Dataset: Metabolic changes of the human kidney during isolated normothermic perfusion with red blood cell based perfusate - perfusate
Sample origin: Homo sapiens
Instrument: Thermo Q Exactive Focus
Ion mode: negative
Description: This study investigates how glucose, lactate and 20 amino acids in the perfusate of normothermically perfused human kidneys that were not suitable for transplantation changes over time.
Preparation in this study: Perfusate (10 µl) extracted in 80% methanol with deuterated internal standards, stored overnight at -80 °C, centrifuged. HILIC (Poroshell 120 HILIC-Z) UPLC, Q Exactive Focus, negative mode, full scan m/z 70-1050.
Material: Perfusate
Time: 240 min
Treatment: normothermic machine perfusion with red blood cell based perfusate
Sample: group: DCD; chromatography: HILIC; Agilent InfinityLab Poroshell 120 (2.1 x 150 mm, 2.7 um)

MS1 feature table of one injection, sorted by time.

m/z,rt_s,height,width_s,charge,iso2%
118.999,745,5.1e4,7,-,-
254.371,745,4.4e4,15,-,-
384.950,746,9.7e4,7,-,-
260.998,746,7.3e4,10,-,-
311.086,746,6.5e4,5,-,-
436.928,746,5.2e4,4,-,-
472.067,746,4.6e4,4,-,-
584.887,746,3.9e4,2,-,-
196.863,746,1.0e5,4,-,-
404.003,746,7.1e4,5,-,-
222.930,746,6.3e4,4,-,-
97.026,746,6.0e4,2,-,-
618.826,746,5.8e4,7,-,-
348.104,746,9.5e4,3,-,-
76.979,746,4.5e4,3,-,-
658.774,747,8.8e4,8,-,-
254.897,747,4.8e4,10,-,-
442.992,747,1.8e5,13,-,-
485.003,747,1.7e5,8,-,-
540.924,747,1.4e5,8,-,-
508.964,747,1.3e5,7,-,-
462.879,747,1.1e5,3,-,-
197.013,747,1.1e5,18,-,-
390.063,747,6.3e4,5,-,-
232.915,747,6.3e4,10,-,-
511.107,747,5.3e4,2,-,-
245.015,747,5.0e4,3,-,-
113.993,747,3.6e4,4,-,-
306.902,747,2.0e5,7,-,-
562.906,747,1.7e5,8,-,-
141.055,747,9.4e4,4,-,-
500.875,747,8.6e4,6,-,-
201.025,747,7.8e4,4,-,-
590.966,747,7.0e4,13,-,-
430.849,747,6.0e4,4,-,-
82.003,748,1.8e5,4,-,-
149.072,748,1.2e5,14,-,-
142.245,748,8.5e4,7,-,-
478.841,748,8.1e4,8,-,-
139.804,748,8.1e4,7,-,-
162.978,748,8.0e4,7,-,-
399.897,748,7.7e4,2,-,-
117.056,748,5.9e4,9,-,-
544.883,748,5.5e4,3,-,-
581.877,748,5.4e4,3,-,-
392.938,748,4.8e4,4,-,-
354.924,748,3.8e4,3,-,-
84.991,748,1.1e5,37,-,-
137.036,748,9.2e4,24,-,-
347.903,748,6.6e4,2,-,-
542.832,748,9.7e4,14,-,-
115.076,748,8.9e4,21,-,-
644.908,748,8.2e4,5,-,-
369.980,748,7.5e4,5,-,-
511.870,748,4.6e4,2,-,-
426.961,748,2.1e5,10,-,-
103.040,748,1.8e5,19,-,-
444.952,748,1.1e5,15,-,-
706.837,748,8.6e4,5,-,-
254.371,748,8.3e4,3,-,-
466.954,748,6.1e4,6,-,-
404.998,748,4.5e4,3,-,-
111.000,748,4.5e4,3,-,-
260.975,749,1.1e5,13,-,-
157.087,749,9.3e4,11,-,-
342.895,749,8.7e4,7,-,-
477.970,749,6.5e4,2,-,-
74.033,749,4.7e4,10,-,-
144.024,749,2.1e5,23,-,-
192.911,749,1.0e5,11,-,-
428.932,749,9.3e4,19,-,-
224.165,749,5.3e4,2,-,-
195.051,749,1.1e5,10,-,-
302.927,749,9.1e4,17,-,-
452.080,749,8.6e4,5,-,-
362.898,749,6.2e4,6,-,-
298.905,749,5.9e4,5,-,-
111.020,749,5.1e4,3,-,-
427.857,750,1.6e5,6,-,-
127.996,750,9.9e4,21,-,-
460.830,750,8.0e4,12,-,-
281.249,750,4.9e4,6,-,-
90.028,750,6.6e4,5,-,-
140.138,750,6.3e4,7,-,-
458.880,750,5.7e4,2,-,-
311.168,750,5.3e4,6,-,-
304.881,750,5.0e4,3,-,-
384.930,750,9.0e4,16,-,-
427.944,750,7.7e4,10,-,-
114.934,751,2.4e5,16,-,-
171.986,751,1.3e5,8,-,-
123.056,751,7.6e4,8,-,-
567.006,751,6.1e4,9,-,-
406.888,751,2.3e5,24,-,-
95.980,751,2.1e5,13,-,-
82.003,751,2.0e5,3,-,-
492.891,751,1.5e5,13,-,-
652.895,751,1.2e5,12,-,-
171.027,751,1.2e5,22,-,-
455.013,751,1.1e5,10,-,-
466.909,751,1.0e5,17,-,-
340.990,751,8.9e4,9,-,-
471.033,751,8.4e4,14,-,-
250.145,751,7.2e4,7,-,-
118.969,751,6.7e4,8,-,-
119.000,751,5.8e4,8,-,-
98.980,751,3.5e4,2,-,-
115.007,751,2.5e5,11,-,-
588.009,751,1.5e5,29,-,-
525.954,751,1.3e5,15,-,-
552.035,751,1.2e5,5,-,-
167.983,751,1.1e5,11,-,-
393.918,751,9.7e4,5,-,-
260.998,751,5.3e4,2,-,-
444.927,751,5.2e4,6,-,-
450.914,752,6.5e4,2,-,-
119.070,752,6.3e4,18,-,-
111.947,752,4.7e4,5,-,-
139.804,752,1.3e5,13,-,-
286.908,752,9.1e4,16,-,-
592.875,752,6.5e4,3,-,-
118.933,752,4.0e4,2,-,-
532.983,752,2.4e5,15,-,-
451.889,752,2.1e5,3,-,-
128.005,752,1.8e5,19,-,-
423.928,752,1.7e5,12,-,-
116.972,752,1.4e5,22,-,-
436.968,752,1.3e5,5,-,-
518.972,752,1.2e5,5,-,-
76.970,752,1.2e5,13,-,-
169.011,752,9.3e4,22,-,-
475.921,752,9.1e4,10,-,-
533.090,752,8.8e4,23,-,-
162.978,752,8.6e4,2,-,-
624.835,752,8.2e4,16,-,-
113.993,752,7.3e4,5,-,-
460.930,752,7.0e4,2,-,-
476.910,752,6.7e4,3,-,-
606.953,753,2.3e5,11,-,-
451.087,753,1.7e5,20,-,-
143.999,753,1.2e5,10,-,-
96.977,753,1.1e5,6,-,-
165.040,753,9.1e4,24,-,-
97.026,753,7.5e4,12,-,-
224.096,753,7.0e4,3,-,-
307.002,753,6.5e4,8,-,-
201.025,753,6.5e4,4,-,-
800.793,753,4.3e4,3,-,-
544.883,753,1.7e5,4,-,-
115.040,753,1.4e5,37,-,-
477.970,753,1.1e5,5,-,-
499.873,753,9.1e4,16,-,-
635.013,753,8.9e4,9,-,-
792.937,753,7.6e4,10,-,-
186.077,753,6.2e4,3,-,-
684.856,753,2.4e5,17,-,-
105.019,753,1.6e5,60,-,-
118.927,753,1.5e5,14,-,-
456.965,753,1.1e5,9,-,-
440.898,753,1.0e5,10,-,-
201.412,753,8.5e4,7,-,-
173.957,754,2.0e5,13,-,-
124.001,754,1.8e5,22,-,-
145.970,754,1.5e5,12,-,-
471.008,754,1.5e5,7,-,-
548.911,754,1.4e5,4,-,-
489.951,754,8.9e4,3,-,-
337.236,754,7.0e4,11,-,-
315.041,754,5.9e4,4,-,-
311.085,754,5.7e4,3,-,-
413.003,754,5.6e4,2,-,-
422.993,754,4.2e4,4,-,-
710.937,754,2.2e5,6,-,-
82.003,754,2.0e5,5,-,-
738.996,754,1.4e5,8,-,-
591.024,754,1.2e5,9,-,-
142.245,754,1.1e5,11,-,-
732.917,754,9.1e4,3,-,-
237.036,754,8.7e4,16,-,-
332.910,754,5.1e4,3,-,-
76.979,754,4.8e4,4,-,-
429.106,754,2.5e5,32,-,-
633.034,754,1.9e5,11,-,-
346.928,754,1.8e5,20,-,-
389.030,754,1.8e5,15,-,-
301.927,754,1.7e5,23,-,-
156.005,754,1.6e5,13,-,-
331.000,754,1.6e5,17,-,-
171.139,754,1.2e5,18,-,-
575.996,754,1.1e5,13,-,-
415.963,754,1.0e5,11,-,-
282.957,754,9.6e4,13,-,-
396.971,754,8.8e4,19,-,-
556.943,754,7.8e4,5,-,-
500.874,754,7.5e4,6,-,-
292.011,754,7.0e4,4,-,-
177.983,754,6.1e4,4,-,-
293.176,754,5.9e4,3,-,-
305.166,754,5.2e4,6,-,-
488.891,755,2.1e5,18,-,-
